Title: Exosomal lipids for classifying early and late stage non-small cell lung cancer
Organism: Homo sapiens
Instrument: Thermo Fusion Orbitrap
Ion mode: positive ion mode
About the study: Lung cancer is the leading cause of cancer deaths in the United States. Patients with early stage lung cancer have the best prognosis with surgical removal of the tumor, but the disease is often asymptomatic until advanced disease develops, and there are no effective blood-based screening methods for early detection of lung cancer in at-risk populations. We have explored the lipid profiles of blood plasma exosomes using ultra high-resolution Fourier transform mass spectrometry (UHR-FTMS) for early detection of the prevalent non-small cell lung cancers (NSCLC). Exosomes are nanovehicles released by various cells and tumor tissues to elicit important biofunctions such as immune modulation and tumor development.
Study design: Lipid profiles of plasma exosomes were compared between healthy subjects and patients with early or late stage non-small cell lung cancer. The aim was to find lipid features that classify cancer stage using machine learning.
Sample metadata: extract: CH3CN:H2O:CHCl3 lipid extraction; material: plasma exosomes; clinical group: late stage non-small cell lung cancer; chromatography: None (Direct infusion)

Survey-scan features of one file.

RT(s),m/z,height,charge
207,371.147,2.0e5,-
207,214.253,1.5e5,-
207,854.584,1.5e5,1
207,683.283,1.3e5,-
207,726.573,1.1e5,-
207,348.181,9.0e4,-
207,485.204,7.9e4,-
207,898.610,7.3e4,-
207,648.468,6.6e4,-
207,512.416,6.0e4,-
207,413.266,6.0e4,-
207,560.416,5.8e4,-
207,478.844,5.7e4,-
207,410.856,4.6e4,-
207,556.442,4.3e4,-
207,480.841,3.4e4,-
213,202.078,3.8e6,-
213,736.543,4.6e5,-
213,544.363,2.0e5,-
213,824.770,1.3e5,-
213,812.616,6.7e4,-
213,932.726,6.3e4,-
213,701.410,6.1e4,-
213,738.550,5.3e4,-
213,723.601,4.5e4,-
213,682.806,4.4e4,-
213,909.785,4.1e4,-
213,610.489,3.9e4,-
213,354.895,3.4e4,-
218,270.279,1.1e6,1
218,786.601,7.0e5,-
218,879.820,1.4e5,-
218,649.466,1.0e5,-
218,546.831,6.6e4,-
218,614.819,5.6e4,-
218,371.228,4.4e4,-
224,907.772,1.5e5,-
224,422.882,5.9e4,-
224,607.391,4.8e4,-
224,218.920,4.7e4,-
224,610.326,4.2e4,-
251,669.441,8.6e4,-
251,278.211,5.3e4,-
251,322.212,5.1e4,-
251,556.367,4.3e4,-
251,825.694,4.3e4,-
251,852.714,4.0e4,-
251,875.710,4.0e4,-
251,535.344,3.7e4,-
251,372.220,3.6e4,-
251,520.340,3.4e4,-
251,931.852,3.1e4,-
256,647.459,1.1e6,-
256,879.741,3.2e5,-
256,488.301,2.8e5,-
256,879.820,1.6e5,-
256,668.624,1.2e5,-
256,1329.065,4.7e4,-
256,199.169,4.3e4,-
256,390.125,4.1e4,-
256,828.809,3.3e4,-
261,786.601,7.6e5,-
261,167.070,9.0e4,-
261,610.329,5.5e4,-
261,752.623,4.6e4,-
267,284.331,2.4e5,-
267,569.461,9.1e4,-
267,685.415,7.0e4,-
267,909.787,5.6e4,1
267,545.367,5.5e4,-
267,397.230,3.9e4,-
267,363.261,3.9e4,-
267,757.448,3.8e4,-
267,551.381,3.0e4,-
267,406.785,2.9e4,-
272,900.802,5.4e5,-
272,648.462,5.0e5,-
272,298.310,2.5e5,1
272,824.770,1.8e5,-
272,908.864,1.6e5,1
272,371.327,1.6e5,-
272,343.296,1.6e5,-
272,427.389,1.3e5,-
272,399.358,1.1e5,-
272,880.833,9.6e4,1
272,287.277,8.8e4,-
272,812.616,7.2e4,-
272,810.755,6.7e4,-
272,551.632,5.9e4,-
272,429.089,5.6e4,-
272,932.864,5.5e4,-
272,884.776,4.9e4,-
272,907.852,4.9e4,-
272,928.833,4.6e4,-
272,838.786,4.4e4,-
272,704.516,4.1e4,-
272,850.542,4.1e4,-
272,699.603,4.0e4,-
272,837.774,3.7e4,-
272,332.207,3.5e4,-
272,560.872,3.5e4,-
272,896.719,3.5e4,-
278,268.263,1.2e5,-
278,517.903,5.2e4,-
278,586.378,5.2e4,-
278,930.848,5.2e4,-
278,923.789,4.1e4,-
278,330.300,3.7e4,-
278,807.573,3.6e4,-
278,615.385,3.1e4,-
283,907.772,1.5e5,-
283,447.117,5.3e4,-
283,271.263,3.3e4,-
288,195.174,3.5e4,-
310,812.616,5.8e4,-
310,628.859,3.1e4,-
310,777.483,2.9e4,-
315,719.854,3.2e4,-
315,694.832,2.6e4,-
321,318.217,3.3e4,-
326,906.826,3.4e4,-
331,812.615,6.7e4,-
348,848.539,4.1e4,-
348,858.483,3.3e4,-
353,879.820,1.6e5,-
353,907.772,1.6e5,-
353,824.770,1.6e5,-
353,756.554,6.9e4,-
353,779.593,5.2e4,-
353,793.609,4.5e4,-
353,538.162,4.3e4,-
353,787.506,4.0e4,-
353,678.902,4.0e4,-
353,318.218,4.0e4,-
353,356.073,3.8e4,-
353,737.167,3.3e4,-
353,829.725,3.1e4,-
358,766.692,4.3e4,-
364,699.604,3.5e4,-
380,499.905,4.9e4,-
380,204.093,4.8e4,-
385,173.449,1.5e5,-
385,167.070,8.0e4,-
385,812.616,7.2e4,1
385,895.715,5.5e4,-
385,863.789,4.6e4,-
385,875.710,4.2e4,-
385,768.590,4.0e4,-
385,676.864,3.9e4,-
391,316.212,4.1e6,-
391,786.601,8.8e5,-
391,900.802,5.8e5,-
391,784.585,3.8e5,-
391,503.325,3.5e5,-
391,879.741,3.3e5,-
391,737.546,2.5e5,-
391,879.820,1.7e5,-
391,907.772,1.7e5,-
391,855.741,1.2e5,-
391,489.304,9.3e4,-
391,652.418,8.7e4,-
391,719.649,6.4e4,-
391,813.684,6.3e4,-
391,860.770,6.3e4,-
391,738.647,6.0e4,-
391,858.482,5.6e4,-
391,784.576,5.3e4,-
391,1330.068,5.3e4,-
391,257.247,5.3e4,-
391,757.448,5.1e4,-
391,696.577,5.1e4,-
391,703.654,4.9e4,-
391,644.420,4.8e4,-
391,556.368,4.7e4,-
391,897.731,4.5e4,-
391,564.499,4.4e4,-
391,521.336,4.3e4,-
391,850.542,4.2e4,-
391,777.483,4.1e4,-
391,670.641,3.9e4,-
396,526.361,6.9e4,-
396,420.277,4.4e4,-
396,434.780,4.3e4,-
396,520.340,4.1e4,-
402,762.592,5.0e4,-
402,787.506,4.7e4,-
402,230.175,4.5e4,-
402,195.174,4.2e4,-
402,657.593,4.2e4,-
402,704.516,4.1e4,-
402,330.300,4.0e4,-
412,723.601,5.5e4,-
412,807.573,3.9e4,-
412,828.713,3.4e4,-
418,909.788,7.0e4,-
418,337.235,7.0e4,-
418,442.791,6.4e4,-
418,463.801,5.0e4,-
418,835.758,4.5e4,-
423,812.615,5.8e4,-
